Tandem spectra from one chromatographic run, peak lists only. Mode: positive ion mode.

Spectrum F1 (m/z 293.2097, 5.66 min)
101.062;5% / 107.051;14% / 107.089;5% / 108.082;4% / 121.032;5% /
123.113;7% / 133.069;4% / 145.043;6% / 147.117;5% / 163.111;8% /
179.105;5% / 191.113;5% / 202.102;8% / 207.173;5% / 237.145;8% /
247.124;5% / 249.217;4% / 293.209;100%

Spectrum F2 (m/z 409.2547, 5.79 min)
119.088;5% / 123.064;4% / 156.039;12% / 161.135;5% / 169.047;41% /
170.053;6% / 225.109;12% / 226.119;12% / 239.089;4% / 254.167;4% /
269.133;5% / 280.165;11% / 281.135;100% / 282.137;17% / 283.140;4% /
321.166;31% / 322.168;4% / 363.208;4%

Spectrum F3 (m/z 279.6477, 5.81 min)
104.109;41% / 112.992;11% / 119.079;10% / 125.001;8% / 149.011;17% /
156.012;8% / 157.018;8% / 165.045;12% / 166.061;10% / 167.025;11% /
184.072;100% / 185.078;8% / 210.974;9% / 216.977;19% / 222.084;9% /
223.098;10% / 228.976;14% / 240.101;15%

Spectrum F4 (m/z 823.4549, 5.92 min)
100.083;5% / 102.057;11% / 128.073;6% / 184.074;5% / 185.090;9% /
215.141;8% / 257.113;100% / 258.112;12% / 284.157;28% / 335.210;7% /
342.202;38% / 369.208;15% / 370.196;97% / 371.198;34% / 373.202;6% /
454.258;5% / 455.250;67% / 456.249;13%

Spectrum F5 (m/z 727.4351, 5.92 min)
201.160;33% / 215.175;10% / 257.115;100% / 258.114;18% / 270.140;14% /
325.233;7% / 342.203;10% / 369.217;31% / 370.199;81% / 371.205;18% /
409.276;12% / 441.227;12% / 455.251;66% / 456.246;16% / 468.271;9% /
469.283;9% / 631.413;39% / 632.413;11%

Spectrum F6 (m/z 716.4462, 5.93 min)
102.059;9% / 201.158;42% / 211.141;11% / 257.113;100% / 258.114;11% /
284.160;28% / 324.227;35% / 342.201;20% / 369.212;59% / 370.196;95% /
371.200;19% / 384.204;11% / 395.270;9% / 409.281;43% / 410.280;12% /
455.250;66% / 456.252;20% / 692.432;8%

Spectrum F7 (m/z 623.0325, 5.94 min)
289.944;7% / 290.927;5% / 329.958;5% / 331.953;12% / 351.959;7% /
353.955;5% / 393.970;23% / 395.968;4% / 413.976;14% / 415.973;14% /
455.988;19% / 457.984;6% / 475.994;21% / 477.990;40% / 540.006;100% /
541.010;12% / 558.018;30% / 623.032;89%

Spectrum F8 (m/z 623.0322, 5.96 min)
289.943;7% / 331.952;12% / 351.958;10% / 353.954;6% / 373.965;6% /
391.974;5% / 393.969;24% / 413.975;15% / 415.971;15% / 455.986;22% /
457.983;6% / 475.993;26% / 477.989;38% / 478.989;5% / 540.005;100% /
541.009;11% / 558.017;32% / 623.033;85%

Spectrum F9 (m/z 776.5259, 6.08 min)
184.075;2% / 310.207;1% / 319.228;2% / 407.265;1% / 409.282;1% /
461.305;1% / 479.208;1% / 479.310;1% / 481.288;1% / 482.280;1% /
483.321;1% / 522.355;1% / 631.405;1% / 632.427;1% / 659.412;1% /
758.505;1% / 776.528;100%

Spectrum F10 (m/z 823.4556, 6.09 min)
128.071;5% / 129.073;5% / 185.092;3% / 199.144;4% / 215.137;4% /
257.112;100% / 258.114;13% / 266.151;4% / 271.123;5% / 284.156;8% /
285.164;4% / 342.203;20% / 369.209;19% / 370.194;66% / 371.198;15% /
437.190;3% / 455.251;34% / 456.258;10%

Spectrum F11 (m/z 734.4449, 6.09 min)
128.071;17% / 215.175;90% / 257.115;81% / 270.145;15% / 284.166;13% /
342.198;17% / 369.215;16% / 370.199;95% / 371.203;24% / 383.233;30% /
384.220;12% / 409.276;13% / 455.248;100% / 456.254;26% / 457.256;11% /
469.274;13% / 645.435;52% / 646.426;15%

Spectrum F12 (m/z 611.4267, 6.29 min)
183.115;2% / 183.150;25% / 184.154;5% / 201.160;16% / 211.143;56% /
212.151;6% / 215.176;3% / 296.198;4% / 310.209;7% / 317.208;100% /
318.210;19% / 319.214;2% / 324.227;55% / 325.230;12% / 326.241;3% /
381.285;3% / 409.279;23% / 410.279;4%

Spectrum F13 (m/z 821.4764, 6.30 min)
102.057;6% / 142.088;10% / 169.096;5% / 257.114;5% / 268.164;18% /
269.165;6% / 271.129;100% / 272.134;11% / 328.186;4% / 340.323;4% /
353.218;18% / 356.218;7% / 370.197;8% / 384.211;67% / 385.214;18% /
455.256;4% / 469.267;36% / 470.261;7%

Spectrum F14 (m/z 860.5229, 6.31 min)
184.073;15% / 256.128;26% / 296.196;36% / 355.197;61% / 381.248;33% /
382.247;9% / 440.249;100% / 441.253;22% / 442.260;23% / 509.310;21% /
568.312;16% / 612.408;74% / 613.409;31% / 666.419;12% / 667.377;52% /
668.381;23% / 738.417;17% / 823.465;20%

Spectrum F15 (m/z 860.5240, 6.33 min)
256.130;30% / 296.196;22% / 355.197;50% / 381.249;36% / 440.249;100% /
441.252;20% / 442.263;15% / 509.306;16% / 568.308;19% / 612.409;20% /
626.426;86% / 627.423;38% / 653.361;47% / 654.365;29% / 666.415;15% /
667.374;20% / 724.399;23% / 809.455;28%

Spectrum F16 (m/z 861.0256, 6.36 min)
256.129;39% / 296.195;22% / 355.195;73% / 381.249;45% / 440.251;100% /
441.254;31% / 442.274;15% / 454.264;23% / 509.307;21% / 568.308;24% /
612.407;21% / 626.421;98% / 627.428;27% / 653.359;55% / 654.367;15% /
655.369;15% / 724.393;18% / 809.453;21%

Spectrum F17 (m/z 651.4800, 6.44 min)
166.097;9% / 177.125;67% / 178.128;7% / 195.099;8% / 195.136;13% /
207.099;5% / 221.114;4% / 247.086;2% / 319.224;10% / 320.227;2% /
337.233;100% / 338.236;20% / 339.240;2%

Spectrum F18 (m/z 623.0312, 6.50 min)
211.145;6% / 289.940;6% / 324.227;5% / 331.954;14% / 351.958;7% /
353.956;5% / 393.970;22% / 413.976;15% / 415.971;16% / 455.987;19% /
457.985;6% / 475.992;23% / 477.988;39% / 540.005;100% / 541.008;13% /
558.018;33% / 559.023;5% / 623.030;94%

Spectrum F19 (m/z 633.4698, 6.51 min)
207.097;20% / 319.225;100% / 320.229;23% / 335.156;2% / 337.238;12% /
341.200;7% / 353.194;7% / 371.208;4%

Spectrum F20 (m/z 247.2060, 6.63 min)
95.049;4% / 107.051;100% / 108.054;8% / 121.066;10% / 124.088;15% /
131.090;3% / 135.078;25% / 148.087;3% / 149.092;3% / 163.111;17% /
195.077;4% / 202.222;3% / 208.126;4% / 211.159;3% / 228.236;6%

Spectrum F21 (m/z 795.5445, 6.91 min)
121.084;6% / 135.088;6% / 159.114;6% / 164.010;7% / 170.157;6% /
184.068;11% / 189.009;7% / 207.072;8% / 284.302;7% / 303.116;6% /
355.300;6% / 357.220;6% / 393.222;6% / 480.321;6% / 483.287;8% /
499.311;7% / 509.286;6% / 795.545;100%

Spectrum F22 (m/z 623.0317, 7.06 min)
289.943;5% / 331.952;10% / 351.959;6% / 353.955;6% / 393.969;21% /
395.968;4% / 413.977;15% / 415.972;13% / 455.986;19% / 457.983;5% /
475.993;22% / 477.988;35% / 478.991;4% / 540.006;92% / 541.009;13% /
558.016;29% / 559.017;4% / 623.031;100%

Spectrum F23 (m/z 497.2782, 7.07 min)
157.096;2% / 169.085;2% / 174.095;3% / 184.076;3% / 189.099;2% /
190.081;2% / 214.132;2% / 229.118;2% / 242.072;3% / 271.165;3% /
385.151;7% / 395.206;3% / 441.216;41% / 442.230;8% / 453.329;3% /
454.332;2% / 495.322;2% / 497.276;100%

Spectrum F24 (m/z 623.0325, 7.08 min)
287.950;6% / 289.943;6% / 291.938;5% / 331.952;15% / 351.960;10% /
393.971;26% / 395.966;5% / 413.975;16% / 415.973;16% / 455.985;21% /
457.983;8% / 475.992;25% / 477.989;39% / 478.988;5% / 540.005;100% /
541.008;12% / 558.017;33% / 623.031;98%

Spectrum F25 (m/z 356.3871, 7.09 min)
296.330;43% / 297.331;12% / 311.295;3% / 338.377;100% / 339.381;24% /
354.374;6% / 354.405;5% / 356.388;16%

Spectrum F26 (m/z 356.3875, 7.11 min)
100.111;4% / 102.096;4% / 296.333;51% / 297.332;8% / 336.355;2% /
338.377;100% / 339.379;27% / 340.383;4% / 354.368;11% / 354.406;8% /
356.390;24%

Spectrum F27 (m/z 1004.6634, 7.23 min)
170.076;1% / 184.075;1% / 245.161;2% / 343.157;1% / 355.243;1% /
393.322;1% / 529.262;1% / 531.286;1% / 533.308;2% / 547.291;1% /
547.319;2% / 689.424;1% / 758.516;5% / 759.517;4% / 760.508;1% /
944.628;2% / 945.653;1% / 1004.664;100%

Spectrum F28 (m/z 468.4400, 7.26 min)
102.092;13% / 123.119;4% / 128.107;2% / 311.294;71% / 312.295;16% /
328.320;16% / 329.322;3% / 368.351;100% / 369.355;20% / 370.359;3% /
468.440;34%

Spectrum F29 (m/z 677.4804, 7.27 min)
137.093;2% / 147.116;2% / 174.120;2% / 177.063;2% / 184.075;15% /
216.105;2% / 217.146;2% / 221.114;11% / 288.198;2% / 295.145;2% /
351.255;2% / 377.318;2% / 405.288;2% / 436.228;2% / 437.289;2% /
481.289;3% / 515.250;2% / 677.481;100%

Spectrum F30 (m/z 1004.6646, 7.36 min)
152.140;4% / 235.130;5% / 251.153;6% / 297.128;6% / 299.158;4% /
335.222;5% / 378.318;5% / 391.172;5% / 415.251;5% / 477.245;5% /
501.286;7% / 515.357;5% / 534.392;5% / 549.330;5% / 573.343;5% /
1001.625;7% / 1002.643;5% / 1004.659;100%

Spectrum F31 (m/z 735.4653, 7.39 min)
207.101;12% / 263.124;12% / 335.146;12% / 445.255;17% / 447.234;66% /
448.235;17% / 451.317;100% / 452.320;76% / 453.325;22% / 461.249;25% /
463.262;13% / 487.266;14% / 519.255;9% / 573.339;19% / 575.355;13% /
607.342;26% / 608.350;12% / 647.375;10%

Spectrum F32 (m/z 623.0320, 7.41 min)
289.943;5% / 329.959;4% / 331.953;11% / 333.950;5% / 351.960;8% /
353.955;4% / 393.969;21% / 413.977;15% / 415.972;14% / 455.988;20% /
457.983;6% / 475.994;22% / 477.989;39% / 478.989;5% / 540.006;100% /
541.011;13% / 558.016;33% / 623.032;98%

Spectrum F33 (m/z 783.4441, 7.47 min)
120.968;12% / 176.993;6% / 184.074;100% / 185.077;13% / 429.222;9% /
443.241;8% / 479.366;6% / 498.383;5% / 521.328;6% / 521.364;8% /
527.197;7% / 539.332;9% / 579.366;6% / 599.503;11% / 600.500;10% /
649.446;5% / 650.433;6% / 781.551;7%

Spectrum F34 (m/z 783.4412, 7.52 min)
120.967;11% / 184.074;100% / 185.076;15% / 219.002;7% / 277.146;8% /
343.086;8% / 357.238;9% / 425.233;9% / 443.240;15% / 451.179;7% /
455.239;7% / 537.320;23% / 538.321;7% / 555.324;7% / 565.215;8% /
579.363;13% / 599.508;9% / 633.441;9%

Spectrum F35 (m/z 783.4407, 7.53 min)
120.968;13% / 121.101;5% / 184.073;100% / 185.076;14% / 219.011;6% /
291.017;5% / 305.030;5% / 343.088;4% / 347.183;5% / 357.195;5% /
403.204;4% / 443.240;10% / 537.323;7% / 538.320;6% / 539.334;6% /
599.500;12% / 649.450;4% / 732.576;6%

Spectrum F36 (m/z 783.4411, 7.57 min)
120.968;16% / 123.079;9% / 133.107;6% / 184.074;100% / 291.236;6% /
339.286;7% / 357.205;7% / 403.207;25% / 404.215;7% / 537.330;10% /
538.318;10% / 539.337;20% / 555.322;8% / 599.503;17% / 600.509;14% /
634.446;8% / 635.294;8% / 667.456;7%

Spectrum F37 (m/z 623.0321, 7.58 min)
287.947;6% / 289.941;8% / 329.959;7% / 331.954;14% / 351.960;9% /
353.955;5% / 373.961;5% / 393.972;28% / 413.977;15% / 415.973;15% /
455.987;21% / 457.983;7% / 475.992;26% / 477.989;40% / 540.006;100% /
541.010;12% / 558.016;34% / 623.031;85%

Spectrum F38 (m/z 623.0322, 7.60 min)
289.942;8% / 291.941;5% / 329.957;5% / 331.953;12% / 351.960;11% /
353.954;6% / 393.970;25% / 413.977;17% / 415.972;16% / 455.987;20% /
457.986;7% / 475.995;22% / 477.991;37% / 478.987;6% / 540.007;99% /
541.008;13% / 558.018;37% / 623.031;100%

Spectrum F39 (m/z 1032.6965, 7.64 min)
121.095;4% / 149.138;5% / 184.067;3% / 217.200;3% / 219.009;4% /
225.082;3% / 256.208;3% / 269.071;3% / 361.230;3% / 375.244;3% /
418.259;3% / 434.274;3% / 455.240;3% / 677.401;3% / 758.514;7% /
759.531;6% / 1029.588;4% / 1032.700;100%

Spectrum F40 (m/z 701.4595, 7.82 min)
184.074;100% / 211.055;24% / 223.130;27% / 263.121;17% / 303.154;14% /
333.201;18% / 335.216;14% / 391.243;16% / 461.251;17% / 463.268;22% /
486.291;14% / 487.266;32% / 503.299;15% / 527.297;14% / 573.344;24% /
575.358;15% / 613.366;28% / 701.464;19%

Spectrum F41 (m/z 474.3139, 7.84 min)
191.178;2% / 250.062;37% / 251.065;7% / 306.123;84% / 307.127;13% /
362.187;100% / 363.189;26% / 364.189;2% / 418.248;14% / 419.249;4%

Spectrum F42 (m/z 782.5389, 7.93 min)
184.073;100% / 185.039;25% / 201.039;41% / 202.044;13% / 203.053;34% /
312.114;19% / 320.256;43% / 390.296;31% / 404.309;13% / 554.334;23% /
582.358;21% / 583.305;11% / 583.365;17% / 599.504;15% / 612.376;17% /
638.389;9% / 764.519;13% / 782.544;35%

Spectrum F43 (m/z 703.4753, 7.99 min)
184.074;61% / 211.060;44% / 223.131;51% / 247.129;28% / 303.156;48% /
311.147;31% / 317.209;34% / 335.217;63% / 351.177;37% / 375.177;29% /
391.245;50% / 445.258;35% / 446.261;28% / 463.266;84% / 475.265;32% /
527.297;58% / 597.375;52% / 615.384;100%

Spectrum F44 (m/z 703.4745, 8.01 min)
184.074;60% / 207.099;23% / 263.128;25% / 335.146;17% / 335.220;15% /
391.243;11% / 445.256;15% / 446.262;19% / 463.264;48% / 464.270;15% /
475.265;15% / 487.266;100% / 488.269;23% / 557.346;21% / 575.356;39% /
576.360;15% / 615.386;22% / 616.392;12%

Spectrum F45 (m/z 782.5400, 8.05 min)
184.074;6% / 320.255;7% / 384.160;8% / 598.356;2% / 612.374;7% /
613.372;2% / 638.388;100% / 639.390;31% / 640.396;10% / 750.515;5% /
764.532;6% / 765.528;2% / 782.542;20%

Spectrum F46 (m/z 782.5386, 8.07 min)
105.074;12% / 119.088;9% / 184.073;78% / 185.082;7% / 191.182;8% /
253.062;7% / 514.257;8% / 559.353;8% / 599.511;16% / 600.508;9% /
619.472;7% / 638.389;100% / 639.390;48% / 640.394;9% / 750.515;10% /
764.522;17% / 765.536;12% / 782.537;11%

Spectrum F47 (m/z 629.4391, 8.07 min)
191.109;17% / 207.096;27% / 233.112;23% / 247.131;52% / 261.145;29% /
263.128;18% / 305.137;31% / 317.207;100% / 318.213;26% / 321.241;20% /
335.218;73% / 336.222;24% / 389.223;32% / 500.352;18% / 501.321;48% /
541.348;75% / 542.349;25% / 629.432;22%

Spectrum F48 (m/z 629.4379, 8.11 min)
207.099;30% / 233.116;12% / 247.131;44% / 261.145;13% / 305.136;12% /
317.208;100% / 318.212;20% / 333.202;11% / 335.218;35% / 375.212;19% /
389.228;15% / 500.346;22% / 501.318;53% / 502.322;21% / 541.350;83% /
542.355;30% / 611.427;12% / 629.439;10%

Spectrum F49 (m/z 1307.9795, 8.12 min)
451.317;100% / 452.321;30% / 453.324;5% / 469.329;22% / 470.332;7% /
879.646;7% / 880.655;5%

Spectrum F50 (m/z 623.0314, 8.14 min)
289.944;6% / 290.926;5% / 331.955;10% / 351.957;8% / 353.957;4% /
393.970;21% / 395.965;5% / 413.975;15% / 415.971;14% / 455.987;19% /
457.985;9% / 475.993;21% / 477.989;37% / 540.006;98% / 541.010;11% /
558.015;38% / 620.704;12% / 623.033;100%

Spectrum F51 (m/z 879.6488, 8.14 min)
155.099;2% / 175.114;3% / 184.079;2% / 200.152;2% / 207.097;3% /
259.162;3% / 262.222;2% / 283.024;2% / 378.319;5% / 441.370;23% /
442.378;4% / 447.292;2% / 451.318;100% / 452.320;43% / 453.325;10% /
469.324;6% / 470.330;2%

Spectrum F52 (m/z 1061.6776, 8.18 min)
443.239;11% / 571.359;12% / 587.352;14% / 589.331;16% / 603.346;17% /
629.366;22% / 643.382;14% / 715.443;15% / 729.459;11% / 755.473;19% /
789.472;13% / 813.466;13% / 867.552;12% / 901.561;17% / 933.553;15% /
973.590;32% / 974.592;15% / 1061.680;100%

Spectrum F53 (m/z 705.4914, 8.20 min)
139.037;8% / 184.074;100% / 185.076;8% / 211.057;12% / 223.130;16% /
239.126;4% / 267.120;5% / 311.144;6% / 323.146;4% / 351.178;9% /
362.169;6% / 391.244;7% / 445.253;4% / 463.267;12% / 504.376;4% /
599.391;4% / 617.402;16% / 618.407;5%

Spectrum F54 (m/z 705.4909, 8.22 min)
184.073;70% / 207.099;22% / 223.130;15% / 263.125;28% / 335.218;16% /
405.188;16% / 423.233;15% / 446.262;17% / 463.266;95% / 464.269;24% /
475.265;18% / 487.265;100% / 488.269;27% / 557.344;28% / 575.355;54% /
576.358;17% / 617.401;58% / 618.405;20%

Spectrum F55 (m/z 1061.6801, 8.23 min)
281.133;42% / 340.388;41% / 459.238;49% / 505.292;42% / 573.485;61% /
587.369;40% / 601.370;50% / 741.452;41% / 743.473;45% / 749.471;55% /
773.447;51% / 789.515;56% / 790.513;45% / 901.563;41% / 902.607;50% /
973.608;100% / 974.600;43% / 974.653;57%

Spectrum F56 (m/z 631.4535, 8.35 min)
207.098;60% / 219.099;9% / 233.114;14% / 261.143;29% / 262.148;8% /
305.137;31% / 317.208;58% / 319.151;8% / 319.228;13% / 333.206;16% /
337.236;14% / 345.241;11% / 389.228;23% / 390.234;7% / 501.318;100% /
502.320;38% / 613.441;15% / 631.455;18%

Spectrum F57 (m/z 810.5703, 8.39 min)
184.073;35% / 185.042;27% / 201.038;100% / 202.044;25% / 203.053;88% /
312.115;28% / 313.124;31% / 348.286;74% / 418.328;52% / 432.345;55% /
582.356;38% / 610.393;26% / 611.400;32% / 640.405;41% / 664.397;24% /
665.401;18% / 792.556;23% / 810.570;98%

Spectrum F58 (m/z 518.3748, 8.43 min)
249.067;5% / 305.129;27% / 306.133;5% / 361.191;100% / 362.195;23% /
417.254;39% / 418.257;11% / 473.317;13% / 474.320;4%

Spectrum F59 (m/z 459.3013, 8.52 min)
95.052;3% / 95.088;4% / 119.085;6% / 129.073;3% / 203.131;3% /
215.076;3% / 235.001;3% / 235.052;76% / 236.056;9% / 291.114;100% /
292.118;16% / 309.130;2% / 347.177;60% / 348.183;15% / 403.233;4% /
440.407;3% / 440.438;3% / 442.425;3%

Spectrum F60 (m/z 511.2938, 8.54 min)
96.058;5% / 101.056;6% / 139.078;9% / 145.104;6% / 170.072;6% /
209.207;6% / 283.254;6% / 338.385;8% / 356.387;85% / 357.394;13% /
358.393;7% / 371.796;7% / 445.328;5% / 467.343;5% / 470.366;7% /
508.577;7% / 509.578;9% / 511.292;100%

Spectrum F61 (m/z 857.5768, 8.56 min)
265.139;31% / 269.188;41% / 377.229;31% / 393.353;34% / 411.363;61% /
447.242;32% / 527.331;32% / 545.345;31% / 557.339;31% / 599.355;38% /
617.371;44% / 641.365;58% / 656.466;39% / 729.453;59% / 751.480;34% /
769.487;100% / 770.489;55% / 857.574;38%

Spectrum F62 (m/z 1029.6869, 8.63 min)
335.217;16% / 669.395;18% / 739.476;18% / 755.467;19% / 757.488;16% /
779.503;14% / 781.489;29% / 782.492;16% / 795.500;18% / 813.479;18% /
853.504;41% / 854.515;21% / 923.584;23% / 924.592;14% / 941.594;100% /
942.601;60% / 943.606;20% / 1029.685;82%

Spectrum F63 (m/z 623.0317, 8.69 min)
289.943;7% / 290.928;6% / 331.954;13% / 351.959;9% / 393.970;26% /
395.964;6% / 413.976;15% / 415.971;15% / 455.987;23% / 457.981;7% /
475.993;24% / 477.989;41% / 478.985;6% / 540.005;100% / 541.010;14% /
558.016;34% / 620.707;19% / 623.031;81%

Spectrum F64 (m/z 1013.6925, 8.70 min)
259.170;40% / 333.202;28% / 335.217;22% / 629.370;17% / 667.439;19% /
701.458;21% / 715.466;20% / 741.484;22% / 755.482;21% / 765.483;18% /
781.486;29% / 853.574;29% / 867.591;18% / 885.560;20% / 923.594;21% /
925.607;100% / 926.609;62% / 1013.688;58%

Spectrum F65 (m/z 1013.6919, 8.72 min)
259.171;21% / 333.206;18% / 445.259;27% / 629.361;19% / 669.397;21% /
701.460;33% / 713.452;21% / 739.479;18% / 740.489;21% / 741.489;26% /
753.488;19% / 755.490;19% / 781.489;20% / 782.496;18% / 853.583;24% /
925.606;62% / 926.608;41% / 1013.692;100%

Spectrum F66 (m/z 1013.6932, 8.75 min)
259.170;40% / 335.224;40% / 587.358;31% / 629.366;39% / 685.404;32% /
725.449;41% / 741.452;49% / 755.468;28% / 867.572;36% / 868.591;31% /
885.580;61% / 886.585;31% / 923.604;34% / 924.595;29% / 925.613;53% /
926.597;42% / 1011.672;60% / 1013.692;100%

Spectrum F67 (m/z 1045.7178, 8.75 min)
265.139;17% / 487.258;20% / 503.307;15% / 557.333;19% / 560.364;15% /
597.375;15% / 605.371;17% / 717.415;21% / 757.467;19% / 805.503;18% /
829.508;22% / 846.526;15% / 869.557;32% / 917.622;19% / 957.627;40% /
958.632;31% / 959.637;15% / 1045.711;100%

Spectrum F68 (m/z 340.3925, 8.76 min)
114.093;1% / 124.087;1% / 126.095;1% / 128.107;2% / 135.115;1% /
139.105;1% / 156.148;1% / 170.157;1% / 179.182;1% / 185.122;1% /
193.202;1% / 247.241;1% / 322.352;1% / 323.346;1% / 338.197;1% /
338.342;25% / 340.393;100%

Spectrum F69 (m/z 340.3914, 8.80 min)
102.088;3% / 107.089;2% / 114.093;2% / 128.105;1% / 136.115;1% /
145.103;2% / 163.151;1% / 170.157;1% / 186.189;1% / 256.264;2% /
270.285;2% / 284.303;1% / 297.339;1% / 323.348;1% / 338.342;53% /
340.393;100%

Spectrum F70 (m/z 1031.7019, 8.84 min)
589.336;20% / 629.367;34% / 643.380;23% / 741.462;28% / 743.478;14% /
755.473;18% / 781.480;26% / 783.502;14% / 853.586;16% / 869.589;17% /
871.588;15% / 901.570;16% / 903.585;27% / 904.581;19% / 943.620;28% /
944.616;22% / 1029.696;21% / 1031.703;100%

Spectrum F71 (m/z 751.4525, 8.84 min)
120.965;32% / 213.115;19% / 339.286;17% / 393.302;30% / 415.282;21% /
441.238;15% / 513.254;28% / 525.353;100% / 526.368;36% / 565.391;39% /
582.328;32% / 619.474;17% / 623.339;16% / 635.465;43% / 636.470;20% /
653.468;22% / 654.473;14% / 732.580;14%

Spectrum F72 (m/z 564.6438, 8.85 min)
251.046;3% / 256.299;1% / 284.330;1% / 307.109;8% / 308.112;1% /
310.310;1% / 312.360;1% / 340.395;1% / 363.171;15% / 364.173;4% /
365.176;1% / 419.235;5% / 420.236;2% / 421.242;1% / 475.296;1% /
476.298;1% / 562.623;1% / 564.643;100%

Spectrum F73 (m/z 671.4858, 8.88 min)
209.114;13% / 211.059;12% / 303.157;12% / 335.218;16% / 337.273;11% /
359.256;10% / 391.245;12% / 418.267;18% / 431.276;47% / 445.292;14% /
487.339;11% / 531.366;12% / 542.395;34% / 543.397;15% / 583.397;100% /
584.401;37% / 653.478;15% / 671.486;23%

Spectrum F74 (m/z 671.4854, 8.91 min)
207.098;17% / 223.132;3% / 259.202;3% / 263.126;5% / 335.147;4% /
335.215;3% / 337.274;3% / 359.252;3% / 418.269;2% / 431.280;6% /
485.290;3% / 541.347;10% / 542.360;6% / 543.365;100% / 544.367;29% /
545.372;8% / 583.395;6% / 671.486;4%

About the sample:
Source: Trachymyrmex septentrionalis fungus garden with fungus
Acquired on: maXis
Run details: method: C18 reverse phase, ESI positive, maXis Q-TOF; material: fungus garden; extract: dichloromethane-methanol 2:1; strain: JKS1884
Study: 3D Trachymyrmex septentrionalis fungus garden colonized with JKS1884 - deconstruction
